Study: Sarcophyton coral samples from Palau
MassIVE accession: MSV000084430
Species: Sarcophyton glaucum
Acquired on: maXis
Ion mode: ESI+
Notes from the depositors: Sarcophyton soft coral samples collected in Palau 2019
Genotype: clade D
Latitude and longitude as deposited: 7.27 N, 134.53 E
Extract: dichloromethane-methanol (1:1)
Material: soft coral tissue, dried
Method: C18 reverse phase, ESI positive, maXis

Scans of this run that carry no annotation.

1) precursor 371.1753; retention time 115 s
MAIN PEAKS [>10%]	371.1733,327.1462,369.1597,341.1621,119.0572,369.1928,145.0768,355.1813,157.0755
OTHER PEAKS [<10%]	133.0739,165.0684,159.0943,329.1624,105.0413

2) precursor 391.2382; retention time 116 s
MAIN PEAKS [>10%]	391.2383,389.1875,177.0672
OTHER PEAKS [<10%]	207.0797,373.1890,159.0931,145.0738,371.1718,105.0394,388.2044,119.0555,157.0769,196.1056,245.0983

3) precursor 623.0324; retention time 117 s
MAIN PEAKS [>10%]	623.0324,540.0042,477.9853,558.0146,475.9910,393.9629,455.9824,541.0067,413.9711
OTHER PEAKS [<10%]	331.9438,415.9661,457.9781,351.9499,478.9876

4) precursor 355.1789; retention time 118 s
MAIN PEAKS [>10%]	355.1786,105.0398,157.0768,131.0591,135.0525,107.0543,147.0912,153.0667,123.0517,119.0561,143.0585,159.0919,93.0368,145.0793

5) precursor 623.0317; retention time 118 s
MAIN PEAKS [>10%]	623.0319,540.0042,477.9847,558.0151,475.9897,455.9819,393.9626,413.9708
OTHER PEAKS [<10%]	415.9658,541.0062,331.9438,351.9496,457.9802,289.9296

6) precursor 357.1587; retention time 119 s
MAIN PEAKS [>10%]	357.1564,355.1763,355.2141,131.0589,161.0728,145.0745,143.0594,201.1083,159.0926,157.0782,133.0749
OTHER PEAKS [<10%]	147.0560,171.0926,105.0379

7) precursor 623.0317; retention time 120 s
MAIN PEAKS [>10%]	623.0309,540.0048,477.9851,558.0158,393.9637,475.9895,455.9837,413.9684
OTHER PEAKS [<10%]	541.0057,415.9662,331.9427,351.9519,289.9297,457.9801

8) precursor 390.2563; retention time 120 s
MAIN PEAKS [>10%]	373.1875,388.2067,161.0721,159.0927,119.0563,355.1789,371.1768,343.1413,145.0755,331.1374,387.1690,388.2367,171.0952,325.1671

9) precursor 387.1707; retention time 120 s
MAIN PEAKS [>10%]	387.1701,187.0524,325.1331,385.1579,385.1917,355.1787,313.1290,215.0515,371.1763,341.1661,357.1578,325.2006,134.0069,105.0399

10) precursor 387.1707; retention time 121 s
MAIN PEAKS [>10%]	387.1719,385.1918,325.1305,187.0522,385.1559,355.1804,313.1302,341.1677,371.1735,343.1458,325.2045,175.0888,157.0752,161.0727

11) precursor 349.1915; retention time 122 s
MAIN PEAKS [>10%]	105.0391,133.0741,131.0591,119.0564,145.0773,149.0715,161.0731,159.0930,157.0760,107.0552,109.0343,147.0553,135.0546,173.0740

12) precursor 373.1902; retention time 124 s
MAIN PEAKS [>10%]	287.1125,373.1906,371.1748,315.1455,84.9944,355.1757,327.1476
OTHER PEAKS [<10%]	357.1925,356.2493,297.1907,107.0546,301.1276,288.1140,341.1637
